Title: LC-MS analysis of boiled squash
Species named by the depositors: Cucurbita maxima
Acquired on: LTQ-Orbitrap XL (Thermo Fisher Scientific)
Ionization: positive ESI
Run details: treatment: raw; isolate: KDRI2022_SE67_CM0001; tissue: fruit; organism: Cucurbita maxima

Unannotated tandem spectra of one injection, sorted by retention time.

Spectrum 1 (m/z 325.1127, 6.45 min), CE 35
288.774 → 1000
270.953 → 273
162.974 → 271
145.038 → 156
258.839 → 134
306.957 → 117
126.990 → 111
252.938 → 91
247.034 → 35
216.845 → 28
257.964 → 26
223.195 → 21

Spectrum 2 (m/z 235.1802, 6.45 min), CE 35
86.050 → 1000
217.085 → 651
106.073 → 160
88.042 → 56
218.149 → 38

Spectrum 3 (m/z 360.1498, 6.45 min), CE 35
324.885 → 1000
342.652 → 353
324.153 → 172
289.102 → 94
306.671 → 70
180.020 → 57
341.650 → 42
198.109 → 40
163.113 → 39
145.004 → 31
127.134 → 25
258.823 → 21

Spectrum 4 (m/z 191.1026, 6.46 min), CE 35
173.094 → 1000
174.170 → 406
62.023 → 272
128.132 → 26

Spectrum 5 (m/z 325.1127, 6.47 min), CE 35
288.941 → 1000
288.279 → 378
162.944 → 347
270.989 → 337
145.022 → 209
258.845 → 185
127.052 → 185
306.939 → 176
252.937 → 125
247.018 → 51
216.958 → 38
223.047 → 27
97.106 → 27
229.085 → 21

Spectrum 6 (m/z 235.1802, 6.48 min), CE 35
86.056 → 1000
217.053 → 383
106.137 → 75
87.056 → 57
88.058 → 34
218.084 → 24

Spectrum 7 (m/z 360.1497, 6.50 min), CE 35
324.931 → 1000
342.811 → 444
324.314 → 369
289.012 → 142
342.132 → 132
306.781 → 115
180.021 → 69
198.106 → 59
162.918 → 50
145.047 → 33
288.248 → 29
127.108 → 28
258.862 → 26

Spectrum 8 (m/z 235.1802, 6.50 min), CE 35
86.057 → 1000
217.063 → 221
87.067 → 54

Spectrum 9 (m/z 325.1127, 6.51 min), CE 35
288.842 → 1000
162.977 → 340
271.017 → 339
288.129 → 227
144.960 → 218
127.048 → 160
258.958 → 137
252.955 → 104
307.178 → 84
247.096 → 44
223.072 → 27
217.023 → 24

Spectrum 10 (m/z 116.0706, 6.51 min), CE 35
70.037 → 1000

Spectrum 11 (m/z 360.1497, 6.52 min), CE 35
324.886 → 1000
342.816 → 447
324.228 → 276
288.904 → 156
306.949 → 112
342.190 → 77
180.078 → 63
198.083 → 60
276.805 → 49
163.117 → 40
258.795 → 38
144.954 → 34
127.144 → 31

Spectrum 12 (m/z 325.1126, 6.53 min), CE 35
288.896 → 1000
270.982 → 333
162.945 → 324
144.954 → 210
288.110 → 207
258.816 → 160
127.030 → 148
253.103 → 100
307.078 → 70
246.995 → 46
217.032 → 29
97.076 → 29
223.132 → 25
198.987 → 20

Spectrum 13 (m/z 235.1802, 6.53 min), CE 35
86.020 → 1000
217.133 → 90

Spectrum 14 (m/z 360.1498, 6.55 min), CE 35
324.837 → 1000
342.807 → 545
324.036 → 199
342.131 → 141
289.082 → 133
306.902 → 123
180.071 → 74
198.142 → 60
163.071 → 45
144.966 → 39
127.010 → 38
288.303 → 32
258.963 → 31

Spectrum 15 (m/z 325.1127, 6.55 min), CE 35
288.787 → 1000
162.892 → 286
270.979 → 285
144.913 → 186
258.923 → 137
127.110 → 131
253.026 → 91
306.995 → 76
287.736 → 46
258.183 → 38
247.178 → 30
223.107 → 26
216.991 → 23
97.112 → 21

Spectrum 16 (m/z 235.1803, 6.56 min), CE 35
86.034 → 1000
217.113 → 61
172.129 → 20

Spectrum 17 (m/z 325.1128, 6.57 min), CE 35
288.947 → 1000
270.990 → 367
288.318 → 337
163.060 → 291
144.931 → 237
258.779 → 201
127.047 → 151
252.909 → 124
306.986 → 101
247.041 → 60
97.130 → 33
216.943 → 32
223.080 → 31
199.025 → 21
229.145 → 20

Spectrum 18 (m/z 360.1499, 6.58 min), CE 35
324.798 → 1000
342.748 → 661
324.186 → 148
288.966 → 146
306.826 → 127
341.874 → 72
323.401 → 62
180.047 → 61
198.078 → 61
276.788 → 54
163.035 → 43
127.160 → 41
305.857 → 30
144.894 → 28
259.042 → 23
288.214 → 20

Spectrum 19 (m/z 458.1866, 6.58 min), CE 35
339.490 → 1000
343.211 → 822
441.583 → 448

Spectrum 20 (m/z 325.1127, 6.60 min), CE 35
288.913 → 1000
271.054 → 352
162.982 → 328
288.263 → 252
145.031 → 228
258.767 → 195
127.132 → 150
252.970 → 114
307.086 → 74
247.059 → 47
97.091 → 34
223.143 → 30
217.100 → 30
287.313 → 25

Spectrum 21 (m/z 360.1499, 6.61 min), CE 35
324.791 → 1000
342.692 → 645
288.834 → 161
323.941 → 143
306.870 → 115
180.019 → 71
198.083 → 53
163.054 → 49
258.914 → 35
276.957 → 34
127.075 → 33
145.053 → 32
341.187 → 31
341.854 → 27
276.283 → 21

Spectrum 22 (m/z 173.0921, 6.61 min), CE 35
131.083 → 1000
127.053 → 458
155.046 → 427
144.065 → 190
85.048 → 123
114.032 → 30

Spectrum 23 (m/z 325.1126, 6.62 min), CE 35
289.008 → 1000
162.872 → 338
270.947 → 335
288.213 → 281
144.951 → 208
258.865 → 185
126.981 → 146
306.946 → 96
253.158 → 79
247.009 → 42
282.069 → 34
222.931 → 33
97.003 → 31
217.046 → 24

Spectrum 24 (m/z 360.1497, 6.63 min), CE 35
324.843 → 1000
342.905 → 541
342.133 → 173
324.168 → 132
289.119 → 129
306.915 → 116
180.065 → 75
198.041 → 62
276.721 → 58
162.974 → 54
288.336 → 40
127.004 → 39
258.926 → 39
145.014 → 38
306.041 → 21

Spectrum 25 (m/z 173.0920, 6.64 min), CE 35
131.047 → 1000
127.039 → 415
155.047 → 404
144.031 → 171
85.034 → 119
114.127 → 33
70.033 → 23

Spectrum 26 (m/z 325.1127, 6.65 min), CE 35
288.932 → 1000
271.057 → 281
163.119 → 264
144.941 → 216
288.153 → 204
258.914 → 158
127.077 → 142
253.060 → 103
306.946 → 86
247.003 → 53
223.023 → 39
217.023 → 27
258.023 → 26
229.036 → 21
281.931 → 20

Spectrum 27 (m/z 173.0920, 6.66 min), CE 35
131.060 → 1000
127.089 → 430
155.063 → 354
144.057 → 177
85.063 → 106
132.141 → 61
155.998 → 34
128.170 → 30
114.022 → 30
70.080 → 27

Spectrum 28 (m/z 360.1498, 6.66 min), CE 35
324.768 → 1000
342.855 → 512
342.084 → 145
289.065 → 127
323.755 → 98
307.053 → 77
163.094 → 64
179.999 → 58
127.074 → 53
198.101 → 52
288.248 → 46
306.343 → 46
145.001 → 41
276.883 → 38
258.951 → 36

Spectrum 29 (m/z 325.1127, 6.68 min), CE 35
288.764 → 1000
162.860 → 326
270.959 → 299
144.959 → 182
258.871 → 141
127.035 → 135
253.194 → 64
307.135 → 48
247.065 → 45
97.032 → 27
216.869 → 23
223.082 → 23

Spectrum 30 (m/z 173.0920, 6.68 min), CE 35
131.054 → 1000
127.101 → 429
155.071 → 396
144.131 → 180
85.111 → 108
132.106 → 55
156.165 → 35
114.044 → 26

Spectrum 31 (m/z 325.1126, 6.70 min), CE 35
288.827 → 1000
162.923 → 395
270.966 → 318
145.106 → 202
127.044 → 154
258.793 → 150
287.980 → 139
253.051 → 91
307.112 → 67
246.978 → 42
97.052 → 36
222.958 → 33
216.883 → 31
257.882 → 22
229.096 → 22
161.186 → 20

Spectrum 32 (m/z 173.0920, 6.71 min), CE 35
131.097 → 1000
127.081 → 432
155.012 → 412
144.056 → 181
85.059 → 130
132.020 → 58
156.156 → 35
114.145 → 32
128.098 → 29

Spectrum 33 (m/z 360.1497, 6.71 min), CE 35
324.962 → 1000
342.698 → 807
324.253 → 331
289.092 → 143
306.953 → 113
163.087 → 84
180.055 → 78
198.163 → 71
288.354 → 68
127.140 → 66
276.801 → 60
258.995 → 56
145.173 → 46
306.250 → 39
323.190 → 30

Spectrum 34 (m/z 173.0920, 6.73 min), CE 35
131.027 → 1000
155.052 → 406
127.087 → 404
144.016 → 157
85.062 → 114
132.066 → 57
156.086 → 35
114.106 → 32
128.038 → 30
70.023 → 25

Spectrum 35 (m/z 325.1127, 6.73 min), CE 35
288.864 → 1000
162.909 → 479
270.978 → 343
144.931 → 246
288.157 → 219
127.023 → 170
258.875 → 156
252.906 → 117
307.115 → 81
247.006 → 45
161.124 → 45
96.976 → 39
160.125 → 37
216.990 → 28
223.153 → 25
258.023 → 22

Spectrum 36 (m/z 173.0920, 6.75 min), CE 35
131.052 → 1000
127.076 → 409
155.066 → 395
144.064 → 181
85.049 → 117
132.163 → 61
156.082 → 38
128.163 → 29
114.097 → 25
70.076 → 22

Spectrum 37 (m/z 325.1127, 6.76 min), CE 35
288.921 → 1000
163.088 → 461
270.987 → 357
144.919 → 275
288.316 → 251
258.891 → 178
126.995 → 169
306.919 → 132
252.939 → 106
160.103 → 83
161.131 → 80
97.072 → 51
246.951 → 51
223.068 → 38
258.031 → 33
217.033 → 27

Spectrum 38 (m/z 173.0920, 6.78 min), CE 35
131.024 → 1000
155.039 → 424
127.075 → 423
144.024 → 179
85.035 → 118
132.094 → 54
128.157 → 36
156.153 → 32
114.035 → 31
70.084 → 22

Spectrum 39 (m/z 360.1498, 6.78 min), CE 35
324.828 → 1000
342.797 → 567
342.112 → 198
324.126 → 167
289.001 → 148
306.865 → 107
179.994 → 60
198.100 → 53
276.881 → 46
127.016 → 40
323.268 → 39
163.087 → 33
258.986 → 31
144.956 → 28

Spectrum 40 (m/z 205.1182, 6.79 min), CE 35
187.108 → 1000

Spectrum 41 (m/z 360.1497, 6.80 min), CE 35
324.779 → 1000
342.807 → 554
342.184 → 135
323.877 → 130
306.867 → 119
289.058 → 119
180.007 → 56
198.087 → 50
276.750 → 50
163.014 → 42
145.039 → 37
258.762 → 36
127.022 → 30
288.151 → 26
341.150 → 23

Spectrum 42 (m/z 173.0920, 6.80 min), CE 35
131.042 → 1000
127.045 → 420
155.053 → 400
144.051 → 191
85.007 → 119
132.133 → 61
156.092 → 41
114.036 → 30

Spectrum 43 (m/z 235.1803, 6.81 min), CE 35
86.055 → 1000

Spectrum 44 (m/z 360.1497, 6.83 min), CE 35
324.827 → 1000
342.703 → 625
323.984 → 191
289.107 → 128
306.761 → 117
341.971 → 89
276.760 → 59
198.138 → 56
180.008 → 56
145.021 → 39
127.143 → 33
163.164 → 28
258.978 → 23
341.308 → 22

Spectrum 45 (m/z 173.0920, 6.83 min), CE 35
131.020 → 1000
127.006 → 429
155.078 → 391
144.006 → 168
85.040 → 119
132.129 → 72
128.092 → 41
156.104 → 38
114.081 → 28

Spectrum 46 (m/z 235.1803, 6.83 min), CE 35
86.054 → 1000
87.049 → 52

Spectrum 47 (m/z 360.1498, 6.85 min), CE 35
324.847 → 1000
342.761 → 643
324.118 → 272
288.971 → 141
306.896 → 118
341.968 → 113
180.024 → 67
162.948 → 58
198.109 → 57
127.116 → 38
145.002 → 34
259.045 → 29
306.086 → 27
288.209 → 24
277.033 → 24

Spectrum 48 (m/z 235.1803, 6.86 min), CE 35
86.064 → 1000
87.081 → 52

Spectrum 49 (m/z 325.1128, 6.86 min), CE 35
288.843 → 1000
162.919 → 572
271.033 → 369
144.949 → 288
127.160 → 170
288.031 → 131
307.054 → 128
258.966 → 120
253.143 → 84
306.091 → 58
258.108 → 48
97.110 → 46
247.133 → 38
305.203 → 28
216.803 → 25
286.969 → 24
161.189 → 22
108.986 → 21
278.895 → 21
147.048 → 20

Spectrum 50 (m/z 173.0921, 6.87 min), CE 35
131.011 → 1000
127.048 → 459
155.034 → 419
144.069 → 174
85.031 → 116
156.116 → 30
113.993 → 30
70.096 → 25

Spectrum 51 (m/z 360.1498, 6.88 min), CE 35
324.817 → 1000
342.708 → 775
324.107 → 306
289.020 → 152
306.974 → 126
180.013 → 59
198.018 → 55
276.942 → 50
163.071 → 45
144.951 → 40
306.069 → 37
127.170 → 35
258.977 → 32
288.289 → 27
